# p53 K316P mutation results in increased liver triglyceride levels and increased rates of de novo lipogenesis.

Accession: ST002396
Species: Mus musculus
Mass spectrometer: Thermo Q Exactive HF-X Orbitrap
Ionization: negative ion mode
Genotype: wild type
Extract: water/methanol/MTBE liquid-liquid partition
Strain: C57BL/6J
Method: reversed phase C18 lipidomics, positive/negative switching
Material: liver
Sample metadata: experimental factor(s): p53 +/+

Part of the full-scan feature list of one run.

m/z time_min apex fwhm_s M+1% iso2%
838.5164 8.41 7.1e5 7 49 -
871.5497 8.41 4.1e5 6 - -
782.5357 8.41 3.0e5 16 - -
866.5154 8.41 2.7e5 8 - -
455.0140 8.41 1.3e5 26 - -
856.5103 8.44 9.9e5 11 - -
833.5116 8.44 2.8e5 13 - -
505.0113 8.44 1.3e5 24 - -
772.5150 8.46 6.0e5 6 - -
712.4937 8.48 3.0e5 6 - -
652.4569 8.51 9.4e5 7 - -
592.4354 8.51 4.0e5 7 - -
862.6250 8.51 3.2e5 15 - -
890.5234 8.51 2.9e5 8 - -
1200.8338 8.51 2.8e5 23 - -
763.5111 8.53 1.4e6 10 - -
792.5822 8.53 8.6e5 8 - -
966.5487 8.53 7.2e5 10 - -
960.5209 8.53 6.8e5 7 - -
557.4582 8.53 4.4e5 41 - -
868.5717 8.53 4.2e5 10 - -
814.5166 8.55 1.3e6 8 - -
1602.0764 8.55 1.0e6 7 104 -
841.5375 8.55 9.8e5 8 59 -
743.4891 8.55 7.4e5 16 - -
1702.1108 8.55 5.6e5 10 105 -
1740.0627 8.55 5.4e5 8 79 -
1746.0951 8.55 5.3e5 6 135 -
1670.0732 8.55 5.0e5 10 - -
1579.0801 8.55 3.7e5 8 - -
888.5322 8.55 3.7e5 7 - -
1575.0631 8.55 3.4e5 12 118 -
558.4610 8.55 3.2e5 13 - -
1134.7515 8.55 3.2e5 24 - -
1696.0799 8.58 7.2e5 7 101 73
218.7283 8.58 6.1e5 20 - -
1614.0532 8.58 3.9e5 10 71 -
452.0370 8.58 3.0e5 10 - -
1540.0383 8.60 1.1e6 7 101 -
924.5771 8.60 4.9e5 8 - -
1799.1153 8.60 3.9e5 18 - -
813.5170 8.60 3.6e5 10 - -
279.2332 8.60 3.2e5 7 - -
1652.0928 8.62 1.4e6 7 99 -
836.5465 8.62 1.2e6 7 38 -
1564.0386 8.62 9.8e5 7 103 -
791.5348 8.62 5.0e5 6 - -
1721.0812 8.62 5.0e5 4 - -
710.4771 8.65 1.1e6 16 - -
745.5029 8.65 6.3e5 13 - -
984.5212 8.65 5.4e5 6 - -
862.5903 8.65 3.7e5 19 - -
1619.0635 8.65 3.0e5 5 - -
780.4830 8.67 5.3e5 10 - -
840.5103 8.67 4.6e5 8 - -
769.5043 8.69 1.2e6 8 49 -
778.5056 8.69 4.5e5 7 - -
871.5505 8.72 8.8e5 11 56 -
1010.5374 8.72 8.7e5 8 - -
847.5503 8.72 8.2e5 5 - -
839.5064 8.72 3.6e5 5 - -
864.5338 8.74 1.3e6 10 57 44
1678.1090 8.74 1.1e6 12 93 99
1722.1001 8.74 9.3e5 7 - -
891.5526 8.74 9.2e5 11 - -
1601.0802 8.74 8.6e5 6 91 -
1370.7810 8.76 9.2e5 8 99 -
630.4788 8.76 6.5e5 8 - -
1184.8293 8.76 5.2e5 16 - -
1841.0959 8.76 5.2e5 5 - -
878.4964 8.76 5.0e5 5 77 -
1695.0964 8.76 5.0e5 7 - -
560.4774 8.76 2.8e5 12 - -
299.0685 8.76 2.7e5 19 - -
473.2830 8.76 2.5e5 16 - -
1640.0716 8.78 1.5e6 5 110 61
218.7240 8.78 1.2e6 16 - -
1712.0801 8.78 7.9e5 7 62 -
659.5148 8.78 6.6e5 7 - -
719.5351 8.78 6.3e5 7 - -
918.5903 8.78 3.8e5 5 - -
804.4806 8.81 1.0e6 9 58 -
752.5238 8.81 8.9e5 7 - -
256.0252 8.81 4.2e5 302 - -
1800.1189 8.81 3.4e5 42 - -
1521.9904 8.83 1.2e6 7 87 -
1658.0404 8.83 6.5e5 5 135 -
1723.0979 8.83 5.7e5 15 - -
291.9875 8.83 4.3e5 50 - -
862.5977 8.83 3.8e5 12 - -
896.4675 8.83 3.4e5 8 - -
1151.7069 8.85 8.7e5 7 65 -
453.0332 8.85 7.3e5 34 - -
1167.7027 8.85 6.7e5 7 - -
906.4239 8.85 4.5e5 8 - -
1462.0509 8.85 4.0e5 5 - -
559.4739 8.87 4.5e5 18 - -
1672.0830 8.87 4.3e5 5 115 -
632.4946 8.90 1.4e6 8 38 -
1433.0580 8.90 8.2e5 5 - -
1457.0633 8.90 7.7e5 5 98 -
1609.0292 8.90 5.0e5 7 - -
845.4708 8.90 2.6e5 5 - -
793.5037 8.92 1.3e6 7 - -
818.5566 8.92 1.0e6 8 - -
840.5579 8.94 1.1e6 7 - -
1586.0417 8.94 4.4e5 5 - -
863.5247 8.94 3.9e5 7 - -
782.5349 8.96 1.5e6 5 - -
873.5654 8.96 1.1e6 5 - -
1617.0785 8.96 5.7e5 8 - -
1575.0276 8.99 1.3e6 5 - -
1643.1064 8.99 1.1e6 5 - -
624.5220 8.99 8.1e5 11 - -
932.4398 8.99 6.5e5 5 - -
1612.0603 9.01 1.5e6 8 - -
925.5066 9.01 1.3e6 8 - -
710.4776 9.03 7.3e5 9 - -
861.5322 9.05 1.0e6 8 - -
1674.0969 9.05 8.2e5 9 - -
499.0386 9.05 6.2e5 19 - -
677.9820 9.05 6.0e5 12 - -
1637.0625 9.07 1.3e6 11 - -
303.2329 9.07 6.9e5 12 - -
821.5351 9.10 1.2e6 14 - -
453.0334 9.10 7.1e5 17 - -
1184.8315 9.10 5.9e5 5 - -
285.0165 9.10 4.4e5 81 - -
868.5330 9.12 1.3e6 9 - -
847.5506 9.12 1.3e6 7 - -
1562.0413 9.12 7.5e5 11 - -
909.5510 9.16 1.4e6 14 - -
1667.1029 9.18 8.5e5 6 - -
768.4896 9.18 8.2e5 5 - -
441.0155 9.18 7.7e5 12 - -
279.2329 9.21 1.4e6 9 - -
795.5184 9.21 1.3e6 5 - -
843.5524 9.21 1.0e6 9 - -
721.4818 9.23 1.1e6 6 - -
1612.0527 9.25 8.6e5 8 - -
765.5775 9.25 8.3e5 5 - -
1532.0605 9.25 7.5e5 5 - -
1476.0060 9.27 1.0e6 5 - -
325.1845 9.27 6.7e5 5 - -
679.9826 9.27 5.4e5 7 - -
902.5930 9.29 1.1e6 8 - -
780.4808 9.29 9.1e5 5 - -
1500.0066 9.29 8.7e5 5 - -
908.4379 9.29 4.2e5 5 - -
480.3097 9.40 1.5e6 7 - -
719.4672 9.45 1.3e6 15 - -
1620.1147 9.49 1.6e6 9 - -
824.5507 9.51 1.5e6 6 - -
279.2331 9.51 1.1e6 5 - -
838.5642 9.53 1.5e6 5 - -
841.5372 9.53 1.4e6 13 - -
833.5195 9.53 1.3e6 5 - -
1089.7499 9.57 1.2e6 6 - -
1623.0659 10.01 1.1e6 9 - -
866.0775 10.01 8.0e5 10 - -
419.2571 10.03 1.1e6 11 - -
1492.0409 10.05 1.5e6 5 - -
1606.1067 10.08 1.5e6 8 - -
1596.1058 10.20 1.2e6 9 83 -
508.3413 10.20 1.1e6 5 - -
786.5670 10.20 8.4e5 6 - -
1608.1379 10.20 7.4e5 10 108 -
230.0125 10.20 7.4e5 13 - -
848.5459 10.22 1.3e6 16 70 -
864.6140 10.22 1.1e6 9 - -
1183.8290 10.22 9.8e5 16 - -
871.5718 10.24 1.3e6 6 - -
1506.0796 10.26 1.5e6 5 90 -
1448.0398 10.26 1.4e6 4 - -
1480.0703 10.26 1.3e6 5 - -
1465.0494 10.26 1.3e6 5 - -
699.4979 10.26 9.5e5 15 - -
325.1845 10.26 7.6e5 6 - -
293.1794 10.29 7.1e5 8 - -
309.1743 10.29 4.8e5 5 - -
257.0214 10.31 1.2e6 25 - -
541.0857 10.31 8.0e5 19 - -
311.1691 10.31 5.8e5 5 - -
875.5668 10.33 1.4e6 5 - -
838.5555 10.33 1.1e6 6 - -
1454.8677 10.33 9.8e5 8 - -
1613.1533 10.37 1.3e6 11 - -
255.2329 10.41 1.0e6 8 - -
281.2486 10.46 1.4e6 9 - -
827.6295 10.52 1.4e6 5 - -
1622.1323 10.73 1.2e6 13 - -
763.5128 10.73 9.3e5 33 - -
851.5647 10.73 7.3e5 21 - -
738.5095 10.75 1.1e6 28 - -
765.5273 10.75 7.5e5 19 - -
732.5569 10.77 1.4e6 6 - -
1500.1010 10.77 1.1e6 8 - -
815.6301 10.80 1.0e6 5 - -
671.4673 10.80 9.2e5 25 - -
803.5655 10.84 1.5e6 25 - -
